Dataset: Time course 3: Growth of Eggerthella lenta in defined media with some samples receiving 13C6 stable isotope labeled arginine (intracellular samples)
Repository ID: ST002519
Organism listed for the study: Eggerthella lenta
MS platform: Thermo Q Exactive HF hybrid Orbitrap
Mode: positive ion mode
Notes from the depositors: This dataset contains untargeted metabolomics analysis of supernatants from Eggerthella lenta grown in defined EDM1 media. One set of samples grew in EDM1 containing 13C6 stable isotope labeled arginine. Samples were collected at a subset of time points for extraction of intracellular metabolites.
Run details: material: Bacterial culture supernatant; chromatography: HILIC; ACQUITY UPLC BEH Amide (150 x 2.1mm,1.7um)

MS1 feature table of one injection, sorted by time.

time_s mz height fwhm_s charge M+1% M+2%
591 453.7862 6.5e4 9 - - -
591 492.8174 5.8e4 7 - - -
592 60.0446 3.7e5 11 - - -
592 494.8123 2.8e5 8 1 16 -
592 107.0703 1.3e5 74 - - -
592 196.1559 9.9e4 68 - - -
592 196.1178 5.5e4 17 - - -
592 213.9672 4.8e4 11 - - -
593 105.0448 2.2e5 19 - - -
593 214.9773 9.9e4 18 - - -
593 213.2075 9.3e4 16 - - -
593 380.0954 6.7e4 3 - - -
593 540.3310 4.4e4 5 - - -
594 147.1129 4.6e5 4 - - -
594 481.0555 2.7e5 3 1 15 -
594 157.0742 9.9e4 4 - - -
594 265.0090 7.7e4 4 - - -
594 116.0753 7.7e4 2 - - -
594 534.9750 7.6e4 2 - - -
594 196.1834 6.6e4 16 - - -
594 290.1464 5.7e4 2 - - -
594 503.0384 5.3e4 3 - - -
594 536.9746 4.6e4 2 - - -
594 60.7558 4.4e4 3 - - -
594 60.2577 5.1e5 4 - - -
594 60.2567 4.7e5 3 - - -
594 60.0446 4.4e5 14 - - -
594 113.0710 2.5e5 9 - - -
594 282.0577 2.3e5 4 - - -
594 151.9835 1.8e5 3 - - -
594 120.0114 1.6e5 4 - - -
594 116.0727 1.5e5 4 - - -
594 104.0707 1.4e5 63 - - -
594 74.0240 1.3e5 3 - - -
594 245.0228 1.1e5 2 - - -
594 122.0272 9.0e4 4 - - -
594 122.0812 9.0e4 6 - - -
594 152.9919 8.0e4 2 - - -
594 130.0976 7.7e4 4 - - -
594 294.9505 7.1e4 3 - - -
594 195.0254 6.2e4 2 - - -
595 157.0610 2.6e5 9 1 12 -
595 146.0272 1.1e5 29 - - -
595 119.0855 7.3e4 8 - - -
595 431.0432 6.3e4 4 - - -
595 163.0536 5.4e4 5 - - -
595 354.0426 2.5e5 4 - - -
595 224.0596 1.7e5 6 - - -
597 133.0279 7.9e4 3 - - -
597 469.1175 7.7e4 2 - - -
597 90.0550 4.2e5 4 - - -
598 214.0350 2.7e5 17 - - -
598 234.9478 6.5e4 10 - - -
598 196.1529 6.1e4 6 - - -
598 78.0422 5.6e4 5 - - -
599 214.0600 1.2e5 5 - - -
599 214.1225 1.0e5 5 - - -
600 88.0758 2.0e5 10 - - -
600 440.1277 1.3e5 4 - - -
600 119.0855 5.5e4 3 - - -
601 95.0492 4.2e5 6 - - -
601 70.0652 3.1e5 8 - - -
601 86.0601 1.8e5 13 - - -
601 61.0398 1.6e5 40 - - -
601 87.0917 1.4e5 25 - - -
602 198.1769 3.1e5 40 - - -
602 197.1681 1.2e5 12 - - -
602 106.0499 7.1e4 6 - - -
602 216.0734 5.5e4 4 - - -
602 142.9387 4.3e4 12 - - -
602 495.8142 4.2e4 16 - - -
603 214.0704 3.7e5 6 - - -
603 214.1157 1.4e5 12 - - -
603 158.0191 5.4e4 15 - - -
603 159.0266 5.2e4 9 - - -
603 584.8595 4.8e4 8 - - -
603 158.0337 4.6e4 10 - - -
603 120.0656 3.5e5 26 - - -
603 214.0292 2.7e5 7 - - -
603 74.0601 1.7e5 11 - - -
603 151.0354 1.5e5 27 - - -
603 231.1029 7.8e4 21 - - -
603 334.9982 5.6e4 9 - - -
604 214.1472 3.6e5 13 - - -
604 119.0855 7.4e4 5 - - -
604 196.1870 7.4e4 15 - - -
605 214.1119 3.1e5 4 - - -
605 158.0347 6.4e4 14 - - -
605 196.1510 6.2e4 10 - - -
605 492.8171 5.8e4 10 - - -
605 195.1232 4.3e4 10 - - -
605 90.0550 4.6e5 9 - - -
605 70.0652 2.9e5 4 - - -
605 140.9618 9.4e4 34 - - -
605 200.0744 7.1e4 26 - - -
605 219.0480 5.8e4 18 - - -
605 181.9880 5.3e4 32 - - -
606 215.1047 1.3e5 9 - - -
606 198.1961 7.1e4 9 - - -
607 196.1804 2.1e5 80 - - -
607 159.0264 5.8e4 4 - - -
607 196.1191 5.7e4 30 - - -
607 118.0688 5.0e4 13 - - -
608 128.0193 8.8e4 26 - - -
608 214.0566 7.3e4 10 - - -
609 214.0602 1.1e5 7 - - -
609 119.0855 6.4e4 5 - - -
609 439.1433 4.4e4 5 - - -
609 196.1832 1.3e5 16 - - -
609 214.0496 7.4e4 9 - - -
609 214.1400 7.0e4 12 - - -
610 214.0328 3.2e5 6 - - -
610 220.1703 4.6e4 21 - - -
610 195.1229 4.2e4 5 - - -
611 60.0446 4.1e5 7 - - -
611 214.1120 3.3e5 14 - - -
611 61.0398 1.3e5 6 - - -
611 214.2104 6.9e4 5 - - -
612 77.0372 6.7e4 4 - - -
613 397.1216 1.5e5 5 - - -
613 231.1058 1.1e5 13 - - -
613 216.0740 8.8e4 7 - - -
613 214.1467 3.5e5 7 1 10 -
613 214.0294 2.4e5 4 - - -
613 74.0601 1.6e5 3 - - -
613 136.0619 1.6e5 48 - - -
613 110.0088 1.4e5 26 - - -
613 215.0806 1.1e5 8 - - -
613 214.9768 7.3e4 6 - - -
613 214.0397 7.2e4 4 - - -
614 198.1740 6.4e4 30 - - -
614 234.9563 4.9e4 27 - - -
614 153.0330 4.1e4 9 - - -
615 70.0652 2.9e5 9 - - -
615 107.0703 1.2e5 69 - - -
615 214.0541 1.0e5 25 - - -
615 213.2078 8.4e4 12 - - -
615 214.1295 7.5e4 4 - - -
615 220.8916 4.8e4 18 - - -
615 535.0301 6.3e4 3 - - -
615 159.0265 5.4e4 9 - - -
616 60.0446 4.8e5 3 - - -
616 214.0338 3.5e5 4 1 10 -
616 119.0856 7.9e4 9 - - -
616 196.1523 7.6e4 24 - - -
616 213.9681 5.7e4 27 - - -
617 195.1230 6.0e4 12 - - -
618 214.1262 1.0e5 17 - - -
619 90.0550 5.9e5 7 - - -
619 95.0492 4.9e5 18 - - -
619 114.0914 4.3e5 124 - - -
619 196.1591 2.4e5 84 - - -
619 74.0601 1.9e5 6 - - -
619 214.0489 7.9e4 14 - - -
619 142.9481 6.8e4 24 - - -
619 159.0265 4.4e4 4 - - -
620 60.0446 4.2e5 4 - - -
620 70.0652 3.6e5 7 - - -
620 214.1498 2.8e5 4 - - -
620 86.0601 2.1e5 17 - - -
620 88.0757 2.0e5 17 - - -
620 132.1043 8.7e4 36 - - -
620 84.0444 8.5e4 31 - - -
620 291.9068 5.4e4 27 - - -
620 154.0445 4.7e4 7 - - -
620 100.0393 9.5e4 56 - - -
620 214.1322 8.5e4 4 - - -
620 343.2121 5.2e4 17 - - -
620 215.0774 4.9e4 18 - - -
621 214.0329 3.6e5 7 1 12 -
621 84.9597 3.0e5 5 - - -
621 197.1679 8.2e4 9 - - -
621 214.0437 6.7e4 5 - - -
621 628.8852 4.5e4 4 - - -
622 198.1766 2.4e5 3 - - -
622 196.1781 1.9e5 45 - - -
622 159.0263 4.4e4 4 - - -
622 118.0690 4.3e4 4 - - -
623 213.2078 8.5e4 7 - - -
623 214.9769 7.9e4 6 - - -
623 228.2320 4.2e4 37 - - -
624 78.0422 5.9e4 4 - - -
626 60.0446 4.2e5 5 - - -
626 195.1233 5.8e4 5 - - -
626 540.3314 4.7e4 32 - - -
626 70.0652 2.8e5 4 - - -
626 74.0601 2.1e5 14 - - -
626 214.0360 1.4e5 3 - - -
626 117.1022 1.1e5 4 - - -
626 119.0855 6.8e4 14 - - -
628 198.1768 2.6e5 5 - - -
628 214.0394 6.3e4 5 - - -
629 606.8724 4.6e4 45 - - -
630 177.9579 7.3e4 24 - - -
630 196.1881 4.6e4 11 - - -
630 142.9591 4.2e4 25 - - -
630 90.0550 4.9e5 12 - - -
630 70.0652 2.4e5 5 - - -
630 216.0803 1.4e5 4 - - -
630 231.1108 1.3e5 11 - - -
630 231.1058 1.2e5 12 - - -
630 215.0807 1.2e5 5 - - -
630 196.1209 5.5e4 8 - - -
630 215.0772 5.4e4 20 - - -
632 196.1657 4.1e5 10 - - -
632 78.0422 6.1e4 11 - - -
632 215.1049 1.1e5 6 - - -
633 214.1456 3.8e5 13 - - -
633 88.0757 2.1e5 13 - - -
633 214.0396 8.8e4 7 - - -
633 185.0230 5.0e4 24 - - -
633 224.0595 4.5e4 18 - - -
633 204.9184 4.2e4 13 - - -
633 90.0550 5.0e5 5 - - -
633 271.9170 6.3e4 28 - - -
633 106.0498 6.2e4 3 - - -
633 230.8902 4.8e4 19 - - -
633 190.1230 4.5e4 40 - - -
633 195.1229 4.4e4 8 - - -
634 167.0129 4.8e5 29 - - -
634 70.0652 2.8e5 14 - - -
634 143.9969 2.7e5 29 - - -
634 214.0637 1.6e5 9 - - -
634 61.0398 1.6e5 5 - - -
634 215.1046 1.2e5 5 - - -
634 200.0743 5.9e4 29 - - -
635 86.0601 2.2e5 7 - - -
635 159.0266 5.8e4 20 - - -
635 197.1680 9.5e4 10 - - -
635 88.9526 4.3e4 12 - - -
636 61.0398 1.7e5 5 - - -
636 584.3576 8.4e4 12 - - -
636 495.8139 4.1e4 7 - - -
637 95.0492 5.6e5 19 - - -
637 214.0310 3.7e5 37 - - -
637 198.1961 6.8e4 6 - - -
637 158.0345 6.4e4 15 - - -
637 106.0499 5.0e4 4 - - -
637 118.0689 4.3e4 14 - - -
637 132.1079 4.2e4 8 - - -
637 60.0446 4.1e5 5 - - -
637 214.1502 2.8e5 5 - - -
637 119.0856 8.3e4 12 - - -
637 121.0648 6.5e4 10 - - -
638 220.1703 5.1e4 22 - - -
638 298.8781 4.1e4 13 - - -
639 84.0809 1.2e5 16 - - -
639 214.1363 4.1e4 10 - - -
640 214.2025 5.7e4 9 - - -
640 161.9697 4.1e4 54 - - -
641 78.0422 5.7e4 7 - - -
641 215.1505 4.1e4 6 - - -
642 95.0492 5.2e5 4 - - -
642 74.0601 2.5e5 8 - - -
642 86.0601 2.3e5 6 - - -
642 158.0213 5.7e4 4 - - -
642 112.0757 5.6e4 13 - - -
642 214.1389 5.6e4 9 - - -
643 231.1110 1.5e5 9 - - -
643 121.9663 8.1e4 7 - - -
643 234.9563 4.3e4 7 - - -
643 214.0602 1.3e5 22 - - -
643 214.1224 1.0e5 20 - - -
644 196.1658 4.1e5 5 - - -
644 103.9556 1.4e5 3 - - -
644 198.1738 7.0e4 7 - - -
644 105.9539 5.0e4 7 - - -
644 228.2330 4.9e4 10 - - -
645 494.8124 4.2e5 3 1 13 -
645 214.0349 2.8e5 5 - - -
645 453.7861 7.4e4 5 - - -
645 470.8125 6.8e4 3 - - -
645 492.8162 6.1e4 3 - - -
645 196.1520 5.6e4 15 - - -
646 213.2075 1.1e5 8 - - -
646 197.1679 1.0e5 8 - - -
646 78.0422 6.2e4 3 - - -
646 215.0346 4.9e4 19 - - -
646 512.8231 4.7e4 4 - - -
646 152.9474 4.2e4 20 - - -
647 95.0492 5.4e5 8 - - -
647 214.0492 1.1e5 5 - - -
647 214.1260 8.8e4 5 - - -
647 214.0395 4.7e4 5 - - -
647 90.0550 4.5e5 5 - - -
647 214.1291 8.2e4 8 - - -
649 213.9752 5.7e4 29 - - -
649 119.0853 5.0e4 3 - - -
650 159.0265 5.0e4 8 - - -
651 90.0550 4.8e5 3 - - -
651 70.0652 2.7e5 6 - - -
651 120.0656 2.4e5 19 - - -
651 61.0398 1.8e5 5 - - -
651 173.1283 4.7e4 42 - - -
651 213.2074 1.2e5 5 - - -
651 214.9773 1.1e5 5 - - -
651 78.0422 6.6e4 3 - - -
652 214.0504 7.4e4 7 - - -
652 158.0195 6.2e4 16 - - -
652 470.8119 4.3e4 9 - - -
653 90.0550 5.3e5 5 - - -
653 95.0492 5.3e5 3 - - -
653 214.1308 9.2e4 5 - - -
653 132.1044 6.0e4 13 - - -
653 60.0446 4.9e5 6 - - -
653 86.0601 2.6e5 11 - - -
653 61.0398 2.2e5 7 - - -
653 231.1110 1.5e5 5 - - -
653 214.1223 1.0e5 15 - - -
653 215.1506 4.2e4 12 - - -
654 215.0760 4.4e4 7 - - -
655 214.1517 9.6e4 2 - - -
655 84.9598 6.4e5 3 - - -
655 198.1768 2.5e5 7 - - -
655 231.1058 1.5e5 16 - - -
655 216.0742 1.1e5 7 - - -
655 158.0211 9.2e4 6 - - -
655 119.0855 6.9e4 7 - - -
655 78.0422 6.8e4 7 - - -
655 355.8559 4.2e4 42 - - -
656 213.2129 1.8e5 30 - - -
656 213.8680 5.3e4 4 - - -
658 196.1658 4.9e5 5 - - -
658 139.9634 1.2e5 37 - - -
658 172.1528 7.1e4 13 - - -
658 215.0774 5.8e4 7 - - -
658 190.1230 4.6e4 23 - - -
659 84.9598 6.0e5 4 - - -
659 90.0550 5.1e5 5 - - -
659 214.0340 3.4e5 7 - - -
659 70.0652 2.6e5 8 - - -
659 113.9638 2.4e5 47 - - -
659 159.0265 5.4e4 6 - - -
659 224.0595 5.2e4 12 - - -
659 106.0499 4.2e4 17 - - -
660 231.1109 1.6e5 16 - - -
661 74.0601 2.4e5 10 - - -
661 61.0398 1.9e5 4 - - -
661 195.1222 4.7e4 25 - - -
662 214.9761 1.1e5 11 - - -
662 213.2078 1.0e5 6 - - -
663 84.9598 5.4e5 3 - - -
663 105.0448 2.4e5 70 - - -
663 119.0856 8.3e4 19 - - -
663 196.1521 7.1e4 30 - - -
663 214.0704 4.3e5 15 - - -
663 198.1769 2.6e5 10 - - -
663 470.8122 4.1e4 13 - - -
664 95.0492 6.4e5 19 - - -
664 60.0446 5.1e5 11 - - -
664 196.1834 8.2e4 8 - - -
664 241.0314 4.7e4 9 - - -
664 214.0521 8.4e4 23 - - -
664 78.0422 6.4e4 15 - - -
666 233.1219 7.2e4 91 - - -
666 213.9745 5.9e4 12 - - -
666 213.8679 5.3e4 7 - - -
666 113.9638 2.8e5 18 - - -
666 197.1680 9.8e4 22 - - -
666 135.1017 9.3e4 38 - - -
667 214.1189 1.6e5 8 - - -
667 214.0567 1.2e5 14 - - -
667 158.0349 6.5e4 4 - - -
668 70.0652 2.6e5 3 - - -
668 140.9967 8.3e4 4 - - -
668 196.1189 6.1e4 65 - - -
668 214.1361 6.0e4 8 - - -
668 215.0769 4.7e4 28 - - -
668 90.0550 4.6e5 7 - - -
668 182.1904 4.3e4 15 - - -
669 213.2078 1.1e5 4 - - -
669 216.0734 6.3e4 7 - - -
671 214.0287 2.2e5 6 - - -
672 70.0652 2.9e5 7 - - -
672 198.1768 2.6e5 8 - - -
672 74.0601 2.4e5 7 - - -
672 61.0398 2.3e5 11 - - -
672 158.0194 7.2e4 14 - - -
673 84.9597 4.7e5 4 - - -
673 86.0601 3.4e5 18 - - -
673 198.1936 4.9e4 4 - - -
673 94.0652 4.4e4 20 - - -
674 230.0855 4.7e4 14 - - -
674 90.0550 5.1e5 3 - - -
674 214.1259 8.6e4 7 - - -
675 78.0422 5.6e4 4 - - -
675 196.1869 5.2e4 31 - - -
675 224.0596 4.2e4 13 - - -
676 84.9598 4.2e5 3 - - -
676 214.0672 3.0e5 17 - - -
676 61.0399 2.4e5 10 - - -
676 132.1042 9.2e4 10 - - -
677 214.0409 7.0e4 11 - - -
677 214.0290 2.2e5 5 - - -
677 198.1960 6.9e4 20 - - -
677 158.0347 5.8e4 10 - - -
677 195.1233 5.8e4 22 - - -
678 84.9598 4.1e5 6 - - -
678 86.0601 3.4e5 5 - - -
678 198.1768 2.5e5 5 - - -
